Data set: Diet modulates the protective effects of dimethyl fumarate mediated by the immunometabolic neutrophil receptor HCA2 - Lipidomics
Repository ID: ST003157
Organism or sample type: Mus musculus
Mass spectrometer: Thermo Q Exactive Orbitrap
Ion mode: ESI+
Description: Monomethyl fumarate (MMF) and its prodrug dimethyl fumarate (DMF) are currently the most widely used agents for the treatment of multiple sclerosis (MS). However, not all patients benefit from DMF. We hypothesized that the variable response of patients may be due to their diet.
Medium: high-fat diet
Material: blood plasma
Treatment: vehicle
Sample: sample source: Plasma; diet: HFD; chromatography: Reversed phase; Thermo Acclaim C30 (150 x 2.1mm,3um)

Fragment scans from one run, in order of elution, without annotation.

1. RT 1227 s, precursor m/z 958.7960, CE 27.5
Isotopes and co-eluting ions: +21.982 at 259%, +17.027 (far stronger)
strong (>30%): 67.0546 69.0700 76.9172 81.0703 91.9482 91.9541 93.0702 95.0862 135.1170 161.1327 215.1803 235.9107 240.9003 249.3068 254.9339 340.7991 545.6664 958.8002

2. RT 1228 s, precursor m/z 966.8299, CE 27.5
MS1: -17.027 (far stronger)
strong (>30%): 91.9501
medium (5-30%): 81.9853 94.0677 257.1423 410.1885

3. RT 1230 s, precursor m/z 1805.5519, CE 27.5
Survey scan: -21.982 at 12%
strong (>30%): 599.5058 601.5207 625.5221 627.5358
medium (5-30%): 133.1011 135.1174 137.1323 147.1167 149.1324 161.1324 163.1487 245.2268 263.2375 265.2527 289.2540 337.2743 339.2907 575.5050 576.5112 577.5185 600.5092 602.5244 603.5380 626.5255 628.5390 651.5366 653.5538
weak (<5%): 131.0853

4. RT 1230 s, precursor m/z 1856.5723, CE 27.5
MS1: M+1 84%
strong (>30%): 135.1169 203.1794 339.2919 575.5085 599.5103 601.5214 625.5204 627.5339 651.5400 653.5574
medium (5-30%): 131.0854 133.1014 145.1007 149.1325 159.1172 161.1332 163.1487 171.1165 175.1476 183.1340 265.2541 269.2263 337.2752 479.6103 576.5106 602.5253 603.5410 1254.2489

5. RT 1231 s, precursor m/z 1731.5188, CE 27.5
strong (>30%): 395.0104 575.5048 576.5101 577.5137 578.5178 599.5089 600.5122 601.5172 621.4888 733.9852 877.7266 1490.3756
medium (5-30%): 124.5085 137.7377 159.0733 160.7934 178.4135 204.2012 217.6331 239.2426 263.2370 263.8268

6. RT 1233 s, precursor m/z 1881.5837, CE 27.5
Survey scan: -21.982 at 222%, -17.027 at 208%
strong (>30%): 133.1016 156.1429 174.0929 179.8861 180.3369 194.1110 203.1795 231.3522 253.4969 332.5674 339.2896 601.5223 623.8583 627.5388 651.5396 653.5508 723.8516 752.2431 827.3609 930.7717 1240.2972 1328.2559
medium (5-30%): 140.5368

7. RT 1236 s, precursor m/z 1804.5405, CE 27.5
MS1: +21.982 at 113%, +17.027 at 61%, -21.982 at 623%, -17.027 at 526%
strong (>30%): 133.1012 161.0933 161.1454 197.3547 203.1810 278.4196 297.0171 461.0801 575.5108 577.5269 625.5220 1038.5455 1527.5739 1678.4357

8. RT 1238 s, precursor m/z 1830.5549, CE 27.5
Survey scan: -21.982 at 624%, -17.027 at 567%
strong (>30%): 143.0141 145.7386 180.5515 203.1810 370.7967 577.5201 930.7819 1214.0433 1541.2419 1548.1298

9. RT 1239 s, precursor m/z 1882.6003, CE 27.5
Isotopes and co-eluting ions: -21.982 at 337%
strong (>30%): 173.9034 187.7389 257.6111 258.8736 308.8449 395.1887 519.7352 550.9876 603.5359 604.4495 1145.1619 1159.6871 1526.1984 1779.5627

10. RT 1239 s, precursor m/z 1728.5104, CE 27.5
strong (>30%): 162.6191 179.4568 195.4108 204.8573 213.1635 215.7179 245.6516 277.4263 442.0030 575.5015 782.5821 827.9757

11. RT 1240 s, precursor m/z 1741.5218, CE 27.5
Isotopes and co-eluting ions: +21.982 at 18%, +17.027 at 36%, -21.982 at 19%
strong (>30%): 929.7598 930.7637
medium (5-30%): 603.5366 625.5187 647.5026 834.7540 835.7567
weak (<5%): 592.5327 645.4885 648.5066 649.5195

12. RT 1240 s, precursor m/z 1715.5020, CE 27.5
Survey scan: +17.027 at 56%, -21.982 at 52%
strong (>30%): 903.7435
medium (5-30%): 570.5496 571.5504 577.5178 599.5035 601.5219 602.5238 603.5314 604.5386 621.4909 647.5031 834.7573 904.7461
weak (<5%): 265.2536 523.4746 524.4791 572.5590 592.5313 605.5443

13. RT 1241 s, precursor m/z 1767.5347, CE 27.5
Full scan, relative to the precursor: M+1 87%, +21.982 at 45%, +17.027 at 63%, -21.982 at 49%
strong (>30%): 955.7754
medium (5-30%): 589.5214 597.4876 651.5339 673.5219 834.7611 956.7883
weak (<5%): 577.5125 675.5422 699.5327 880.7520 881.7444 906.7736 1269.8607

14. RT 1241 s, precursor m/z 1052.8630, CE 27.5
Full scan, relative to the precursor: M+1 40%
strong (>30%): 184.0740
medium (5-30%): 86.0967 91.9507 125.0002 185.0773
weak (<5%): 81.0702 95.0858

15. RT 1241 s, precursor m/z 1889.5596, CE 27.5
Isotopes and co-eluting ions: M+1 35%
strong (>30%): 929.7576 955.7835 981.8046 982.7932
medium (5-30%): 142.9402 158.3257 160.8578 178.8309 230.0622 369.1166 675.7702 702.5522 956.7728

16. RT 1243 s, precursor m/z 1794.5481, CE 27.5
strong (>30%): 164.6584 213.6836 213.8802 229.1129 316.7970 907.7679 908.7757 1033.9293 1337.1208 1486.9789
medium (5-30%): 126.7312 135.7970 152.0823 173.5034 204.5000

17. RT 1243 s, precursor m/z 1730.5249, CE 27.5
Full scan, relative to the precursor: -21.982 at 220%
strong (>30%): 575.5055 577.5189 601.5211
medium (5-30%): 121.1015 123.1167 149.1330 163.1484 203.1797 238.8817 263.2393 265.2540 328.5389 421.4230 422.7043 433.6013 450.4005 464.9708 538.6574 551.5084 563.0615 576.5109 578.5300 602.5247 603.5366 763.1280 940.5163 1111.5375 1498.6194

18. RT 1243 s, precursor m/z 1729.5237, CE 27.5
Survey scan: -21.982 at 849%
strong (>30%): 575.5070 577.5208 601.5246
medium (5-30%): 125.2975 133.1004 137.1328 150.5688 175.1494 203.1800 219.5649 269.2287 276.9650 294.8491 313.2746 341.1845 416.6555 493.5152 549.4916 603.5289 866.4366

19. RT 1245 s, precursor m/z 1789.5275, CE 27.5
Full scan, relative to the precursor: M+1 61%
strong (>30%): 905.7599 906.7631
medium (5-30%): 601.5201 602.5263 603.5345 623.5026 624.5059 625.5174 879.7454 930.7637 931.7736 932.7778
weak (<5%): 604.5378 626.5221 880.7479

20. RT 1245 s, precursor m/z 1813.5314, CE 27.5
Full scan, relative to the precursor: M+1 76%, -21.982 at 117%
strong (>30%): 905.7628 929.7615 930.7641 955.7751 956.7797
medium (5-30%): 353.2466 577.5179 599.5067 600.5125 601.5222 602.5231 603.5317 604.5369 605.5471 623.5074 624.5087 625.5183 626.5185 629.5527 630.5561 631.5649 647.5044 651.5389 673.5190 674.5278 879.7484 880.7481 906.7570

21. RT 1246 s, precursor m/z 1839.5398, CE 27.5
strong (>30%): 955.7712 956.7803 981.7833
medium (5-30%): 152.7953 212.4677 218.6248 242.2208 266.1167 268.6711 285.2542 293.7278 353.2476 399.9343 414.7099 573.3190 603.5360 604.5456 614.4924 625.5229 673.5250 674.5289 905.7625 906.7618 931.7806 982.7958 1631.1864
weak (<5%): 159.1163

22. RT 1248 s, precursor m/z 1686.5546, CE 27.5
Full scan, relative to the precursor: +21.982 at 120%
strong (>30%): 523.4739 570.5493 571.5529 575.5054 577.5211 578.5234 601.5211 602.5259
medium (5-30%): 121.1010 123.1167 135.1168 137.1327 149.1322 225.2224 239.2367 263.2378 265.2535 313.2763 524.4807 570.4591 576.5077 854.7361 855.7432
weak (<5%): 245.2275 247.2430 339.2911 881.7549 1391.5453

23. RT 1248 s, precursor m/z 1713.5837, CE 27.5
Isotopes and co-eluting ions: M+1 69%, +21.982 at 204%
strong (>30%): 570.5495 601.5211 602.5244 603.5366 854.7289 880.7509 881.7504
medium (5-30%): 121.1011 123.1167 135.1170 263.2372 265.2537 523.4746 524.4800 571.5507 575.5074 576.5092 577.5182 597.4893 598.4913 599.5040 600.5099 604.5390 853.7162 855.7354 856.7347 879.7430 882.7559

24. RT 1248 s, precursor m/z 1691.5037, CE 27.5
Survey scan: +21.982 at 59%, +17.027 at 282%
strong (>30%): 834.7570 879.7430 880.7474
medium (5-30%): 375.0627 436.9011 526.8038 576.5042 578.5333 592.5303 597.4897 599.5081 600.5084 601.5211 623.5014 624.5079 835.7632 875.9494 1547.9675
weak (<5%): 120.5973 152.7229 192.5483 203.1343 208.2223 211.5565 240.6327 518.1447

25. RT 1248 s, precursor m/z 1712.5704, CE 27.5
strong (>30%): 570.5486 601.5209 603.5369 853.7275 854.7317 879.7435 880.7469 881.7485
medium (5-30%): 121.1013 135.1166 263.2389 265.2534 523.4742 575.5077 576.5119 577.5178 597.4871 598.4897 599.5037 600.5082 623.5054 624.5079 855.7347 906.7656
weak (<5%): 551.5067 574.4921 602.5259 854.5685

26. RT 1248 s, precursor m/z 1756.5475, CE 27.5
strong (>30%): 575.5037 577.5195 601.5205 603.5353
medium (5-30%): 121.1010 135.1171 204.0785 209.9066 339.2921 400.0565 448.6582 551.5028 578.5231 599.5073 602.5294 650.6453 667.1699 953.0924 1019.5617 1441.0079 1712.8219

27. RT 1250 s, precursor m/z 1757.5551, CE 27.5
strong (>30%): 575.5054 577.5210 601.5210 602.5244 603.5366
medium (5-30%): 121.1015 123.1173 135.1174 263.2376 265.2534 339.2894 576.5088 578.5236 599.5054 604.5394
weak (<5%): 137.1328 149.1330 163.1486 239.2378 245.2276 247.2439 600.5071 627.5375

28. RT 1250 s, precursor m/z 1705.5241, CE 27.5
strong (>30%): 575.5056 576.5090 577.5206 601.5208
medium (5-30%): 123.1173 239.2373 263.2378 265.2535 549.4869 551.5052 552.5093 578.5240 602.5245 603.5355
weak (<5%): 121.1017 135.1171 137.1327 245.2267 313.2755

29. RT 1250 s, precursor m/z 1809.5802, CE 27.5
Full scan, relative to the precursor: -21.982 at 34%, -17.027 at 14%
strong (>30%): 601.5214 603.5369 627.5372 629.5531
medium (5-30%): 133.1012 135.1172 137.1325 147.1169 149.1331 163.1480 175.1481 247.2418 263.2377 265.2536 339.2893 575.5039 577.5209 578.5247 599.5049 602.5223 604.5386 605.5500 651.5402 652.5387 653.5529
weak (<5%): 289.2538 337.2751 625.5202

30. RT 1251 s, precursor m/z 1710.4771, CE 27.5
strong (>30%): 853.7278 854.7314 879.7446 880.7482
medium (5-30%): 575.5042 576.5120 577.5222 597.4871 598.4907 599.5034 601.5170 623.5024 624.5094
weak (<5%): 551.5056 573.4879 600.5100 853.8927 905.7625 906.7625

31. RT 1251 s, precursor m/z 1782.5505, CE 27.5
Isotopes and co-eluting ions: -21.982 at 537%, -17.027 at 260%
strong (>30%): 575.5073 577.5208 601.5202 603.5359
medium (5-30%): 123.1165 131.0855 133.1012 135.1169 147.1164 149.1324 175.1487 203.1799 239.2387 263.2370 265.2538 295.2450 339.2918 576.5090 578.5199 599.5069 602.5248 604.5399 625.5199 626.5322 627.5375 651.5386 886.1696 976.1957

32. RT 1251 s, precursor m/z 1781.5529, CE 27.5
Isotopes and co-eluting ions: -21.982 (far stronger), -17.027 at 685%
strong (>30%): 575.5046 577.5206 601.5248 603.5388
medium (5-30%): 123.1170 135.1172 151.1492 203.1800 239.2370 247.2420 265.2535 269.2286 313.2769 339.2909 352.6927 599.4993 625.5235 651.5376 682.1186 684.7084 716.6066 817.5695 1062.0953
weak (<5%): 133.1013 147.1175 163.1495 192.0005 348.3243

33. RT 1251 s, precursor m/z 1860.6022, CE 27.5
strong (>30%): 339.2930 601.5267 603.5377 604.5430 629.5524 1196.5664 1591.7356
medium (5-30%): 135.1165 150.2068 173.0948 217.1956 225.8340 265.2521 355.1508 448.0151 627.5297 872.4711 932.9653 1196.2983

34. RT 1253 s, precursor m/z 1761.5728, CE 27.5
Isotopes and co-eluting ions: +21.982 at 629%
strong (>30%): 575.5071 576.5098 577.5165 578.5215 579.5281 601.5197 602.5239 603.5314 604.5397 605.5450 879.7441 905.7572
medium (5-30%): 121.1014 123.1167 135.1170 149.1326 263.2378 265.2516 266.2571 339.2882 599.5056 600.5097 606.5500 628.5394 629.5488 853.7236 903.7450 929.7588

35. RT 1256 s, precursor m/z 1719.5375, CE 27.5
strong (>30%): 575.5009 577.5226 601.5206 602.5261 603.5374
medium (5-30%): 124.9341 189.1048 200.4198 227.6976 236.0128 285.2529 495.1863 537.4867 563.5042 576.5095 589.5221 976.9183 988.0284 1114.2990

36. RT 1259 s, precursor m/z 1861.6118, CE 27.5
strong (>30%): 577.5211 603.5359 627.5414 653.5518 709.4435 797.7977 1587.7668
medium (5-30%): 129.7212 131.5808 135.1169 147.8557 247.1038

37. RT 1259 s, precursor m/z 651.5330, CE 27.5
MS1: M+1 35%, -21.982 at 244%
strong (>30%): 67.0546 69.0704 81.0702 91.0546 91.9486 91.9536 93.0704 95.0860 97.1022 105.0699 107.0859 109.1016 119.0858 133.1014 147.1174 486.9276 651.5356
medium (5-30%): 79.0544 83.0859 390.9977

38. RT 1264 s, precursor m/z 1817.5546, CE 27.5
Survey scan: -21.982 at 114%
strong (>30%): 603.5385 604.5394 605.5445 907.7739 931.7754 932.7787 957.7889 958.7890
medium (5-30%): 135.1174 265.2543 266.2589 378.6010 599.5039 601.5291 602.5278 625.5167 627.5444 629.5564 630.5593 631.5701 632.5673 647.5132 649.5273 881.7647 908.7889 973.9163 1195.3542 1414.2098

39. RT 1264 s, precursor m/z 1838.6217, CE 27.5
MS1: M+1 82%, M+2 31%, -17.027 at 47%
strong (>30%): 577.5201 603.5372 604.5422 631.5620
medium (5-30%): 133.1010 135.1174 137.2634 145.1006 145.2946 149.6270 161.7410 168.9328 203.1805 265.2534 339.2914 579.7172 601.5178 605.5519 629.5515 632.5708 653.5565 679.5693 779.7614 788.3112

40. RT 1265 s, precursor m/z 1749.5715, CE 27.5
strong (>30%): 577.5233 578.5263 590.5295 603.5402 604.5397 1140.7000
medium (5-30%): 121.1021 154.5226 216.8716 243.9725 247.2439 389.3320

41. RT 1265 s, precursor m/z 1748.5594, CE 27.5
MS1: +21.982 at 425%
strong (>30%): 340.7316 577.5192 591.5456 603.5381 604.5346 753.7844 863.7579 886.0687
medium (5-30%): 121.1025 127.1637 170.3546 183.3674 189.8247 195.6339 204.4813 307.2450 310.3348 310.3716 315.2797 359.8577 437.5014

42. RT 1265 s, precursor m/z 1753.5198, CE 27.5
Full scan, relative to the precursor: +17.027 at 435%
strong (>30%): 161.3498 233.0833 238.6067 256.3187 292.4344 326.9015 365.7103 418.4287 882.7870 893.7634 894.7493 919.7697
medium (5-30%): 120.8200

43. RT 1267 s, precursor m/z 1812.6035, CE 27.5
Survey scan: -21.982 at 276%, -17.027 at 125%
strong (>30%): 339.2907 577.5165 603.5361 605.5521
medium (5-30%): 133.1012 135.1166 137.1332 149.1333 151.1491 171.1176 203.1796 247.2427 265.2540 267.2687 269.2274 341.3064 480.9319 578.5276 601.5226 602.5234 604.5408 606.5538 625.5163 627.5409 629.5534 631.5611 653.5566 692.5556

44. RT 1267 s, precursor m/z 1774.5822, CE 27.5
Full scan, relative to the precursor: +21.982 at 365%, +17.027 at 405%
strong (>30%): 176.4492 211.4285 222.4453 318.6298 415.5594 575.5004 603.5349 683.6107 925.9261 1094.2119 1137.1241

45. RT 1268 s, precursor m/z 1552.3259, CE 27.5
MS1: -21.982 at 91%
strong (>30%): 604.5405 855.7441
medium (5-30%): 151.6546 167.1966 182.1692 230.8324 243.0342 244.0404 599.5003 603.5323 605.5488 1388.3578

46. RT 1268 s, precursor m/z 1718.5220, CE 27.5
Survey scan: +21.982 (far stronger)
strong (>30%): 600.5059 856.7506 857.7513 858.7568 881.7512 882.7631 883.7692 884.7733
medium (5-30%): 130.9474 175.2110 212.5991 251.2940 256.4978 281.1223 420.7497 466.3342 488.9648 577.5164 604.5409 883.9315 909.7885 918.0967 1129.8118 1367.8783

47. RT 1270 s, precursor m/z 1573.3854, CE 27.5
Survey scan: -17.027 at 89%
strong (>30%): 577.5176 603.5383
medium (5-30%): 125.9504 150.2950 162.1548 197.6579 203.2743 408.6860 419.3023 539.4601 954.4933 1514.8447

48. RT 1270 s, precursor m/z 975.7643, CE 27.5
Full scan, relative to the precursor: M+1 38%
strong (>30%): 907.7751
medium (5-30%): 91.9507 100.8637 601.5153 603.5345 623.5010 625.5203
weak (<5%): 108.9168 186.1163 627.5342

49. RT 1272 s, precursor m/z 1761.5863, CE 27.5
strong (>30%): 577.5213 601.5165 603.5377
medium (5-30%): 135.1173 148.7469 193.0711 211.8346 262.0854 265.2515 294.4258 326.0739 575.5096 578.5259 579.5365 604.5424 605.5526 667.5186
weak (<5%): 121.1010 130.8018 156.9323 161.1208 211.9693

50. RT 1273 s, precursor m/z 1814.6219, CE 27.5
strong (>30%): 125.6079 132.2030 159.3972 187.2532 225.2730 344.4523 524.7623 614.0936 885.9096 942.6637 1608.1169

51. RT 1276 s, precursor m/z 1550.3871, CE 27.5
strong (>30%): 575.5049 577.5187 578.5275 579.5387 603.5402 604.5426
medium (5-30%): 114.2962 114.5110 121.1014 135.1169 136.0962 155.0818 158.8767 159.3871 200.1270 217.2689 218.2337 344.1184 576.5123 804.3367 899.2582
